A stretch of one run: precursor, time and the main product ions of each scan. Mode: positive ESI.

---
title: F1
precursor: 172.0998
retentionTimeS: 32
peak_mz: [84.9596,111.0425,112.0417,125.9879,135.1417,149.9411,155.1115,172.1031]
y: [265,245,326,275,408,173,296,999]

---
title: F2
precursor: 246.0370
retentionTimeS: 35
peak_mz: [81.0733,128.0722,129.0884,136.0634,139.0327,140.0573,162.1008,164.1130,181.1412,186.1230,189.0087,201.0630,204.1087,210.0724,214.1408,217.0436,237.0674,246.0348]
y: [80,66,103,69,66,74,69,74,72,106,80,69,74,66,106,60,74,999]

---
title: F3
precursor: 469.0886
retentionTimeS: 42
peak_mz: [148.0634,156.0293,163.0580,186.0294,189.1610,227.0089,240.0529,243.1179,245.1136,246.0386,247.0688,254.1192,275.0809,276.0539,281.0149,284.0489,294.9686,381.2276]
y: [73,78,76,78,65,65,70,78,73,999,119,108,62,78,59,89,65,62]

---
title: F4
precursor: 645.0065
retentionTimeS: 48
peak_mz: [197.0360,246.9290,310.0685,353.0418,356.0875,367.8525,376.8292,393.1392,415.9763,419.2102,458.1071,460.9381,499.0519,577.9349,617.9409,641.9125,642.2043,644.9987]
y: [363,454,260,221,337,260,285,285,247,221,311,337,247,324,273,234,273,999]

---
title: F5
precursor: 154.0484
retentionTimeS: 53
peak_mz: [93.0321,95.0616,97.0275,108.0460,110.0583,123.0076,136.9303,148.9554,154.0498]
y: [63,69,76,49,63,47,69,47,999]

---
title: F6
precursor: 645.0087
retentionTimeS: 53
peak_mz: [204.9722,219.9190,289.9603,293.9341,295.0666,300.9837,329.1802,343.0518,374.0182,414.0937,455.8482,463.1409,493.4629,555.3918,556.1708,623.0302,645.0159]
y: [321,222,555,210,284,456,259,247,222,222,358,308,382,222,259,395,999]

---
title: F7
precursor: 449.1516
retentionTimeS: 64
peak_mz: [154.0513,222.0146,230.0511,239.0954,242.0652,242.0982,253.0680,255.1264,261.1006,262.0440,263.9731,266.9812,314.1567,319.0876,323.0432,335.0939,348.0531,391.0514]
y: [56,112,238,61,77,999,61,70,96,58,65,65,56,89,56,70,65,63]

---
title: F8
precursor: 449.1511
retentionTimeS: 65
peak_mz: [174.0914,219.9647,222.0084,230.0335,231.0441,242.0401,242.1003,278.1335,300.0566,302.9885,350.1124,396.0859,408.0251,421.9078]
y: [38,78,47,104,73,57,999,47,47,47,83,52,43,40]

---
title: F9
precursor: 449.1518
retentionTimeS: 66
peak_mz: [115.0856,205.0460,209.0940,230.0430,235.1254,236.0838,242.1005,243.1051,246.1473,258.0524,262.0775,267.9865,274.0339,280.0671,346.9015,353.1777,398.0533,403.4027]
y: [55,87,60,210,102,60,999,110,57,72,90,67,75,90,70,55,62,70]

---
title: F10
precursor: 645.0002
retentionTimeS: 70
peak_mz: [242.1024,268.2603,294.0980,332.9458,337.0280,340.0450,342.9514,439.1643,440.0368,454.8576,459.3943,473.0742,495.0313,499.1666,499.9366,556.1799,602.0278,642.0035]
y: [564,717,999,512,666,743,717,666,717,666,743,768,692,743,845,512,794,590]

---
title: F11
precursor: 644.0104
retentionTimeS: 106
peak_mz: [182.9665,212.9884,244.1716,289.1212,290.9278,366.9847,412.1328,452.8079,493.0117,507.8955,520.0846,558.0522,562.1644,566.9156,600.7487,602.0309,641.0170,644.0037]
y: [48,82,61,69,166,79,48,58,92,50,71,61,55,98,111,98,55,999]

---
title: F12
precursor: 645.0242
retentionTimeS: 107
peak_mz: [205.0972,209.0255,215.9657,219.0021,236.0592,243.0943,329.0383,408.7886,425.8452,453.8928,486.5255,535.9224,571.0786,603.0303,605.0618,612.1005,643.2173,645.0159]
y: [271,528,257,400,328,300,699,514,400,457,414,442,400,528,442,328,285,999]

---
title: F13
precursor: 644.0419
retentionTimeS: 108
peak_mz: [218.0396,251.0430,327.1141,336.9695,354.9870,357.0550,400.3572,417.4454,435.8387,441.0391,444.8149,446.1072,464.0043,476.8969,509.1066,637.9669,640.3358,641.2347]
y: [640,564,512,768,589,538,717,897,512,564,512,538,999,564,615,538,794,871]

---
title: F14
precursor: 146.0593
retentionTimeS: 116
peak_mz: [74.9525,108.9607,118.9461,128.0478,146.0612]
y: [84,76,109,74,999]

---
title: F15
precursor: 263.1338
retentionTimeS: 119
peak_mz: [84.0830,87.0985,131.0543,189.0549,205.1918,208.0962,208.8748,224.0232,244.1554,245.0878,260.9729,261.1302,263.1353]
y: [65,51,34,36,45,40,31,40,62,51,36,999,294]

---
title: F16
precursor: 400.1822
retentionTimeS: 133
peak_mz: [74.9334,131.0875,137.1052,151.0358,152.0579,238.1306,303.0337,316.1483,322.1816,327.6583,328.1027,334.1797,347.2570,348.0015,366.9951,377.9981,398.1687,400.1803]
y: [74,74,74,85,85,999,72,72,72,116,82,134,72,110,128,74,105,270]

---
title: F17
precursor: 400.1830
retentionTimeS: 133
peak_mz: [79.0564,135.0024,152.0583,208.1121,212.1325,220.1165,238.1311,241.0853,248.9289,253.0047,325.0972,328.1311,340.1561,356.2117,367.0007,377.0009,382.1097,400.1806]
y: [56,87,101,74,76,63,999,74,99,85,67,72,67,58,125,65,69,399]

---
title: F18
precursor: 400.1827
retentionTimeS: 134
peak_mz: [95.0673,133.9697,142.0332,150.9672,152.0548,164.0579,215.9603,238.1276,239.1337,246.9701,252.0904,277.0147,295.0812,304.1336,315.9947,364.1708,365.2265,400.1804]
y: [101,217,91,101,266,178,104,999,419,94,94,120,110,133,169,104,97,548]

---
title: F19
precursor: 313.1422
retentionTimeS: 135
peak_mz: [89.0611,103.0375,131.0719,133.0856,147.0685,165.1245,173.0733,175.0919,176.0889,191.0893,192.1129,218.0788,241.9864,251.1579,258.1881,283.1899,284.1186,297.1537]
y: [139,232,96,371,105,186,114,118,118,105,136,130,142,102,99,111,105,999]

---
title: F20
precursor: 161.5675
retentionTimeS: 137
peak_mz: [100.9879,139.0532,145.0208]
y: [177,999,395]

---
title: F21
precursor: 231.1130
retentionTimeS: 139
peak_mz: [86.0972,130.0640,132.0787,143.0760,144.0830,146.0558,155.0716,157.0848,158.0974,159.0993,168.0798,190.0299,199.0605,199.1162,214.0289,214.0847,215.1513,231.1149]
y: [50,77,61,84,77,54,50,63,999,126,260,47,52,57,70,296,61,506]

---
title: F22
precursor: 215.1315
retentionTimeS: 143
peak_mz: [113.0911,137.0606,137.0932,167.0726,171.0816,180.0614,183.0220,184.1057,192.9066,200.0160,203.1298,204.9348]
y: [657,828,485,685,714,771,999,742,457,685,914,628]

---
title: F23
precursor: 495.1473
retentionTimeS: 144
peak_mz: [167.9946,180.1115,181.1234,218.0738,230.0327,260.0648,265.0744,280.0235,283.1170,313.1071,314.9908,326.0597,375.2000,458.1931,460.1418,475.2498,493.2610,495.1466]
y: [61,79,61,70,75,77,61,79,68,100,86,65,275,61,63,79,65,999]

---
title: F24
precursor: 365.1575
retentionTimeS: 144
peak_mz: [123.0754,130.0803,136.0876,160.0392,161.0230,161.1127,175.0436,198.1126,204.0880,207.1398,217.0869,259.0829,300.1645,329.1615,347.1584,350.1472,363.1622,365.1571]
y: [35,39,38,35,42,39,44,37,46,37,39,37,38,111,43,38,183,999]

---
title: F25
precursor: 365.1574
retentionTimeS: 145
peak_mz: [305.1579,306.1650,363.1124,363.1631,365.1579]
y: [96,30,26,999,488]

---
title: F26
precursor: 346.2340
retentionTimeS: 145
peak_mz: [89.0599,133.0858,134.0905,177.1121,178.1144,221.1388,239.1505,283.1747,327.2021,328.2039,329.2039,344.2278]
y: [480,415,48,167,33,35,43,49,999,327,56,74]

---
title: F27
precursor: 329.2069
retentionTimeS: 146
peak_mz: [87.0442,89.0593,90.0638,131.0700,133.0857,134.0890,135.0939,177.1127,178.1152,221.1362,239.1472,265.1646,283.1739,309.1874,327.2009,329.2076]
y: [50,999,56,21,955,87,25,420,39,98,88,30,80,27,916,58]

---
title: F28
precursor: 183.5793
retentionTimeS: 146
peak_mz: [84.0436,104.9463,110.0598,123.0797,126.0482,126.9533,136.0491,139.0529,141.9611,145.0151,148.0545,151.0290,151.0804,152.9504,159.9671,161.0651,162.0629,163.0279]
y: [65,56,42,60,54,42,60,193,137,49,44,65,74,42,119,999,49,190]

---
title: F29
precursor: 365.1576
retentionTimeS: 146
peak_mz: [305.1574,363.1630,365.1587]
y: [77,999,160]

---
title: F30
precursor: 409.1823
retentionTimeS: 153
peak_mz: [105.0306,107.0503,138.0902,148.0398,149.1315,155.0375,161.0996,198.0507,207.0356,233.0753,266.9354,275.1180,288.1151,349.1870,350.1843,352.1483,407.1891,409.1851]
y: [14,17,24,18,15,20,18,19,20,15,16,24,15,88,48,23,348,999]

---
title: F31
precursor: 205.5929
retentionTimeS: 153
peak_mz: [103.0180,127.0502,135.0596,143.1012,145.0131,148.0605,152.0611,157.0750,160.0743,161.0637,161.0960,162.0692,163.0271,174.0716,181.0415,183.0781,185.0749,189.0432]
y: [109,160,173,146,274,137,269,196,109,767,196,178,201,119,255,999,114,283]

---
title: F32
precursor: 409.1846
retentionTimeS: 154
peak_mz: [349.1832,350.1813,407.1890,409.1849]
y: [118,20,999,278]

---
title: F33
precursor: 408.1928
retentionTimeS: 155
peak_mz: [349.1833,350.1911,408.1922]
y: [568,83,999]

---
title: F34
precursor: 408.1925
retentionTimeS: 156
peak_mz: [349.1852,350.1884,408.1942]
y: [675,90,999]

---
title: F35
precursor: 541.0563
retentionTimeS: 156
peak_mz: [92.0488,156.0112,157.0153,271.0314,272.0341,273.0254,293.0196,539.2535]
y: [21,512,26,999,137,106,21,28]

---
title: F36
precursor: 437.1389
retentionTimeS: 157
peak_mz: [116.0685,117.9989,150.0669,171.0538,177.0400,177.1587,194.1051,206.0874,211.1327,221.0713,225.0612,233.0688,329.2009,360.9487,375.1348,379.1308,435.1933,437.1411]
y: [88,49,53,49,51,64,68,62,55,62,68,58,73,53,97,82,51,999]

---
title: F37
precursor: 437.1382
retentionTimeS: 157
peak_mz: [84.0809,131.0847,153.0200,165.0640,179.0843,189.0489,258.0834,267.1104,287.1055,291.1178,292.1162,328.2243,379.1313,379.9278,381.7260,412.2014,435.2126,437.1369]
y: [75,51,80,60,53,69,53,55,56,76,55,53,75,53,67,64,104,999]

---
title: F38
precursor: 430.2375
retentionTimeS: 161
peak_mz: [87.0437,89.0597,103.0391,133.0854,177.1123,221.1388,265.1638,283.1786,327.2025,371.2260,415.2541,416.2576]
y: [21,402,29,431,190,62,30,21,25,30,999,112]

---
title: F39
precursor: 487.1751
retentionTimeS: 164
peak_mz: [101.0612,136.1283,169.0975,187.0674,192.8901,203.1356,224.0978,241.0412,249.1897,364.1447,375.1727,380.1479,411.1273,429.1703,430.1725,443.0488,485.2348,487.1748]
y: [48,49,38,44,38,40,42,38,44,37,43,42,45,306,61,42,78,999]

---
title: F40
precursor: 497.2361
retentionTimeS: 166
peak_mz: [120.0519,171.1574,180.0876,211.1674,213.1281,274.0738,325.2099,330.9512,337.1165,400.7267,448.2050,476.2595,479.2695,494.2154,495.1547,495.2387,495.2918,497.2370]
y: [16,18,14,14,15,21,15,15,15,21,14,15,14,23,15,50,40,999]

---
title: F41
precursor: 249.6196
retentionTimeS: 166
peak_mz: [108.0962,112.9812,139.0557,145.0195,152.0604,161.0651,163.0287,174.0706,181.0368,183.0813,187.0904,189.0416,205.0944,206.9290,207.0544,227.1044,233.0707,234.0898]
y: [137,169,137,352,172,498,166,241,312,430,166,267,455,114,488,999,231,150]

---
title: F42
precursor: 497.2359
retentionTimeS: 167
peak_mz: [437.2357,438.2367,495.2406,495.3140,497.2369]
y: [164,23,999,21,610]

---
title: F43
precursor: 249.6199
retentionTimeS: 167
peak_mz: [117.0691,123.1223,134.9848,139.0487,145.0152,158.1535,161.0646,163.0265,163.1136,171.0356,183.0807,189.0443,196.0813,205.0941,207.0552,218.0993,227.1042,233.0695]
y: [56,64,72,66,146,54,357,146,62,56,240,110,106,326,292,120,999,280]

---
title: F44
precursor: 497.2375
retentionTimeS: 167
peak_mz: [437.2369,438.2363,495.2410,497.2366]
y: [113,34,999,163]

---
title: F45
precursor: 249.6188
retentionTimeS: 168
peak_mz: [81.0687,86.0129,145.0206,156.0069,161.0665,162.0722,169.0106,180.1009,183.0768,189.0404,191.0705,196.0845,205.0437,205.0909,207.0566,207.0910,225.0660,227.1067]
y: [170,122,192,157,501,153,174,140,214,362,122,371,148,279,453,140,135,999]

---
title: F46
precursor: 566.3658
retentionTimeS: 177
peak_mz: [89.0597,133.0857,177.1121,221.1384,265.1646,547.3326,548.3369,549.3386,564.3590,566.3662]
y: [248,235,130,35,27,646,147,41,999,57]

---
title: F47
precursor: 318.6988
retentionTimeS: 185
peak_mz: [80.0542,87.0421,89.0592,90.0662,102.0690,111.0721,124.0803,133.0856,134.0888,142.0966,146.0936,155.0993,164.1053,168.1087,177.1130,178.1135,199.1279,221.1376]
y: [234,104,999,99,192,97,312,968,73,38,64,182,48,56,503,41,88,95]

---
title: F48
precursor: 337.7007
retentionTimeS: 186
peak_mz: [89.0595,133.0853,144.0790,163.0264,166.0903,177.1115,188.1036,196.0833,197.1112,207.0550,210.1152,221.1371,233.0671,262.1289,277.0983,315.1536,321.1253,329.1915]
y: [999,943,738,244,794,363,530,302,192,286,316,244,257,334,435,462,208,302]

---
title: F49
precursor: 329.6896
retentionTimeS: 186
peak_mz: [81.0560,89.0592,107.0460,123.9818,133.0851,144.0543,144.0768,166.0922,171.1535,173.0818,177.1121,178.1156,186.1147,188.1037,221.1286,283.1772,294.0519,303.1375]
y: [44,999,44,53,549,53,602,567,44,112,333,53,44,354,78,59,64,62]

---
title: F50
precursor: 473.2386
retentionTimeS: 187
peak_mz: [97.0768,114.1026,131.1302,195.0808,223.0767,224.0798,237.0892,255.1014,256.1053,297.1135,298.1164,315.1215,316.1347,333.1479,414.1919,456.2089,471.2246,473.2401]
y: [20,96,42,53,131,27,37,264,76,168,27,160,24,21,57,35,54,999]

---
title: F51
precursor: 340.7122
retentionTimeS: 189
peak_mz: [80.0534,87.0425,89.0595,90.0629,102.0683,111.0739,124.0814,131.0709,133.0856,134.0900,146.0942,155.0985,164.1025,168.1062,177.1111,178.1177,199.1256,221.1395]
y: [147,47,999,81,210,59,291,36,999,32,87,151,48,56,356,35,88,102]

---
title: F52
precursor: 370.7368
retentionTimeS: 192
peak_mz: [80.0545,89.0597,102.0665,124.0816,133.0857,134.0924,144.0782,146.0976,155.0982,166.0891,177.1128,188.1036,199.1278,210.1162,221.1384,243.1500,362.2209,369.1829]
y: [147,999,122,137,668,73,143,68,251,87,360,118,172,82,186,84,94,168]

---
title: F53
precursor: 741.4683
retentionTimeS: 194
peak_mz: [87.0429,89.0589,103.0352,131.0688,133.0853,134.0914,162.1208,177.1109,221.1369,265.1608,397.2483,523.2637,723.4379,724.4304,725.4412,738.4167,739.4191,741.4714]
y: [42,744,58,42,999,73,38,204,73,47,37,37,544,175,37,41,39,770]

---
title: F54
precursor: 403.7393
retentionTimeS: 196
peak_mz: [87.0458,89.0592,133.0857,144.0769,155.1004,166.0902,177.1112,188.1040,210.1173,221.1380,232.1282,254.1438,276.1594,384.2359,384.7388,395.2274,395.7262,396.2312]
y: [94,999,873,358,99,435,469,487,388,142,269,198,72,182,168,595,207,134]

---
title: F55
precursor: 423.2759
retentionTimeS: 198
peak_mz: [89.0589,133.0857,144.0777,155.0992,166.0887,177.1126,188.1031,199.1257,210.1166,221.1395,232.1295,254.1438,406.2549,406.7551,414.7596,415.2598,417.2412,421.2224]
y: [763,999,202,153,245,267,154,156,189,251,108,156,145,123,124,89,169,146]

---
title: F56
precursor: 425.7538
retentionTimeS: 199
peak_mz: [89.0594,90.0630,133.0856,134.0872,144.0770,166.0895,177.1104,188.1027,210.1158,221.1372,232.1300,254.1432,265.1633,276.1566,406.2486,406.7443,417.2406,417.7415]
y: [806,74,999,91,197,405,442,193,298,180,363,230,86,87,182,86,782,206]

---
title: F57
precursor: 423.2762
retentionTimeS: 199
peak_mz: [80.0554,89.0595,90.0630,133.0867,144.0796,177.1133,188.1054,210.1153,221.1371,232.1329,243.1524,254.1395,276.1557,406.2513,406.7521,414.7616,417.2389,421.2212]
y: [70,999,93,671,82,349,143,69,185,123,92,74,94,205,158,169,244,232]

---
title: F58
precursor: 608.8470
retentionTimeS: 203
peak_mz: [87.0428,89.0599,90.0639,133.0857,175.0990,177.1137,199.0937,349.1865,393.2087,437.2359,481.2594,589.3456,597.8570,598.3641,600.3345,600.8375,601.3412,601.8417]
y: [200,775,165,517,145,258,146,185,225,165,166,430,226,234,999,629,233,186]

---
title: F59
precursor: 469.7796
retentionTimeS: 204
peak_mz: [89.0592,133.0854,144.0772,166.0903,177.1136,188.1028,210.1156,221.1382,232.1290,243.1528,254.1424,265.1660,276.1552,298.1750,450.2841,458.7940,461.2666,461.7654]
y: [999,934,199,272,353,274,446,207,211,94,249,97,145,105,107,156,597,345]

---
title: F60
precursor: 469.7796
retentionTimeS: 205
peak_mz: [89.0601,102.0688,133.0843,144.0786,166.0920,177.1119,188.1030,210.1178,221.1409,232.1302,243.1510,254.1440,450.2731,450.7847,458.7906,459.2818,461.2665,461.7679]
y: [745,69,999,152,266,349,266,186,134,266,87,97,154,65,195,75,500,213]

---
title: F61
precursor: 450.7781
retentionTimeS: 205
peak_mz: [80.0552,87.0441,89.0593,102.0680,117.0904,124.0803,131.0713,133.0857,146.0938,155.0987,175.0947,177.1128,178.1166,199.1277,221.1379,243.1548,265.1676,283.1756]
y: [81,44,996,114,46,147,79,999,132,279,34,517,40,230,287,51,64,37]

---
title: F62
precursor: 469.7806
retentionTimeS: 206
peak_mz: [80.0560,89.0594,102.0707,133.0854,144.0772,166.0922,177.1122,188.1028,199.1268,210.1149,221.1375,232.1326,243.1580,254.1457,265.1603,450.2796,461.2690,461.7700]
y: [161,999,95,668,241,194,443,164,130,97,133,98,132,115,101,122,176,189]

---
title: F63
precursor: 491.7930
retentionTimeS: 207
peak_mz: [89.0598,133.0858,166.0920,177.1127,188.1037,193.0481,199.1245,210.1169,221.1399,232.1291,243.1540,254.1448,276.1576,472.2826,480.8018,483.2798,483.7828,491.7939]
y: [682,999,204,540,323,119,118,145,189,182,170,182,94,189,292,545,283,203]

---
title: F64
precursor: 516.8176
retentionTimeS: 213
peak_mz: [80.0544,87.0449,89.0592,90.0629,102.0678,124.0814,131.0676,133.0854,134.0881,146.0938,155.0999,166.0899,177.1138,178.1172,188.1059,199.1255,221.1389,243.1540]
y: [78,225,759,67,194,80,47,999,53,52,212,45,489,78,48,231,319,158]

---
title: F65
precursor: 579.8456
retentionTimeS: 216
peak_mz: [89.0597,133.0853,166.0898,177.1121,188.1040,193.0498,210.1171,254.1415,276.1552,563.2681,568.8560,569.3562,571.3301,571.8369,572.3434,577.3707,577.8715,579.8463]
y: [776,923,138,537,271,170,182,157,124,143,374,249,714,306,120,199,160,999]

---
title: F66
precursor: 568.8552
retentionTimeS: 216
peak_mz: [87.0450,89.0598,124.0796,133.0858,144.0766,155.0998,166.0904,177.1116,188.1046,199.1243,221.1399,243.1516,254.1418,265.1670,287.1798,309.1912,567.3000,568.8597]
y: [136,999,105,944,135,112,144,497,150,135,210,100,148,169,94,147,537,126]

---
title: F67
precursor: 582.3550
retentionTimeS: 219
peak_mz: [87.0423,89.0598,102.0680,117.0899,124.0804,133.0855,134.0885,146.0923,155.0997,168.1077,177.1125,199.1255,221.1396,243.1521,265.1634,571.3414,579.8478,580.3408]
y: [71,866,82,94,114,999,77,80,243,73,760,310,398,162,101,68,130,103]

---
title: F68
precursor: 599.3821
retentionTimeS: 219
peak_mz: [87.0450,89.0598,133.0857,144.0783,166.0923,177.1115,188.1049,210.1149,221.1329,232.1302,276.1546,590.8660,591.3687,591.8709,593.3440,593.8489,596.3217,599.3820]
y: [171,999,905,187,114,473,174,180,99,114,146,465,261,129,393,361,122,592]

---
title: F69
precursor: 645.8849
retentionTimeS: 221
peak_mz: [89.0596,117.0923,133.0868,144.0768,177.1126,210.1168,221.1366,232.1320,626.8973,634.8908,635.3948,635.9054,637.3753,637.8680,638.3729,643.4087,643.9141,645.8865]
y: [639,115,547,199,363,72,182,150,97,271,199,124,294,334,107,338,284,999]

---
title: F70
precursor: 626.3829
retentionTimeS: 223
peak_mz: [87.0438,89.0594,90.0631,124.0808,133.0855,155.0997,177.1118,199.1264,221.1407,243.1534,245.9371,265.1640,289.9411,541.0120,622.0245,623.0326,624.0340,624.3725]
y: [48,343,54,55,353,138,251,106,187,90,70,58,51,79,55,999,341,57]

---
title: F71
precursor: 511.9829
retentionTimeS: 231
peak_mz: [80.0545,89.0600,102.0688,124.0796,131.0742,133.0854,144.0782,146.0938,155.0997,166.0909,168.1059,175.0952,177.1133,178.1159,188.1022,199.1278,210.1178,221.1378]
y: [180,821,268,262,120,999,138,126,101,203,103,99,581,98,193,105,181,367]

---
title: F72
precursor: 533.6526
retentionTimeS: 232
peak_mz: [80.0548,87.0423,89.0592,102.0667,124.0796,133.0858,134.0910,144.0766,155.0986,166.0909,177.1113,188.1046,199.1280,210.1181,221.1374,257.8159,265.1574,287.1559]
y: [160,96,999,142,142,947,132,195,172,202,554,246,140,93,311,91,109,111]

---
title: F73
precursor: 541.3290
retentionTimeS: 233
peak_mz: [89.0604,124.0817,131.0711,133.0850,144.0774,146.0933,155.0982,166.0928,177.1129,188.1033,199.1248,210.1120,215.1267,221.1387,232.1305,243.1530,254.1424,265.1667]
y: [999,117,109,843,149,140,276,213,881,300,229,188,117,515,148,176,194,169]

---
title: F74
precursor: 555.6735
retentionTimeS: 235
peak_mz: [89.0597,102.0680,133.0853,134.0881,144.0777,146.0925,155.0980,166.0929,168.1073,177.1116,188.1022,199.1247,210.1211,221.1409,232.1295,254.1436,276.1561,550.3306]
y: [527,138,999,83,167,100,129,116,105,569,205,160,260,292,162,100,91,114]

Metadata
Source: Homo sapiens
MS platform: maXis impact HD
Preparation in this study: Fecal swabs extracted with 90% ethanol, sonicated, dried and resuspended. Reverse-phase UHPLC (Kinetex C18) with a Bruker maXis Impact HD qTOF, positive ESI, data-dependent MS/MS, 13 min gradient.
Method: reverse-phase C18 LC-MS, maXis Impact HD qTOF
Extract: 90% ethanol-water
Material: stool (fecal swab)
Title: American Gut Phase 1 - Metabolomics
Keywords: human, stool, fecal, metabolome
